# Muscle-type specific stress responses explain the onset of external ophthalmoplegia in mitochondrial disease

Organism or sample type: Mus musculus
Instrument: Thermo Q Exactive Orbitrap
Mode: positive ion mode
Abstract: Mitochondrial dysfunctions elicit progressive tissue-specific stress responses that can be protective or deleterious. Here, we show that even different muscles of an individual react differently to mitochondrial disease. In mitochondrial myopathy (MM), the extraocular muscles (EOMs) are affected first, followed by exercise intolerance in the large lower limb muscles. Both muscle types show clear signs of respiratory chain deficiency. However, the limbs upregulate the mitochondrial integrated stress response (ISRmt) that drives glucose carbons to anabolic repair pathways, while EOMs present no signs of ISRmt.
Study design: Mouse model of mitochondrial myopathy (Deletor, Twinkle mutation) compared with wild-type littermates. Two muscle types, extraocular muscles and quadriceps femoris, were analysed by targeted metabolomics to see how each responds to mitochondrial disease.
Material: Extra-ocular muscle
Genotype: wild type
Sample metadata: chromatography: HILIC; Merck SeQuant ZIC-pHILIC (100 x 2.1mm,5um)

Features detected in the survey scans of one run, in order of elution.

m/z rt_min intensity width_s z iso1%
248.053 11.38 1.2e6 10 - -
231.098 11.38 1.2e6 12 - -
214.047 11.38 3.5e5 15 - -
284.053 11.38 3.4e5 14 - -
213.094 11.38 1.9e5 16 - -
384.056 11.38 1.5e5 6 - -
309.129 11.38 1.5e5 6 - -
284.197 11.38 1.5e5 8 - -
200.165 11.38 1.5e5 14 - -
196.080 11.38 1.4e5 12 - -
214.180 11.38 1.3e5 6 - -
249.063 11.40 6.5e5 14 - -
625.115 11.40 6.2e5 12 1 32
144.982 11.40 5.0e5 24 - -
58.065 11.40 4.2e5 6 - -
204.087 11.40 3.7e5 14 - -
116.011 11.40 3.2e5 16 - -
457.168 11.40 3.0e5 10 - -
342.070 11.40 2.8e5 10 - -
176.962 11.40 2.4e5 13 - -
335.064 11.40 2.0e5 10 - -
115.123 11.40 1.8e5 23 - -
212.118 11.40 1.3e5 27 - -
247.048 11.40 1.3e5 13 - -
259.113 11.40 1.3e5 9 - -
325.043 11.42 1.9e6 10 1 10
117.066 11.42 3.5e5 13 - -
150.076 11.42 3.1e5 10 - -
400.075 11.42 2.9e5 7 - -
302.063 11.42 2.6e5 12 - -
138.066 11.42 2.5e5 142 - -
448.165 11.42 1.7e5 3 - -
256.165 11.42 1.3e5 10 - -
174.016 11.42 1.3e5 5 - -
315.059 11.42 1.2e5 8 - -
487.116 11.42 1.2e5 8 - -
338.342 11.42 1.2e5 10 - -
196.040 11.42 8.7e4 6 - -
239.139 11.44 1.4e6 47 1 16
190.107 11.44 9.6e5 36 - -
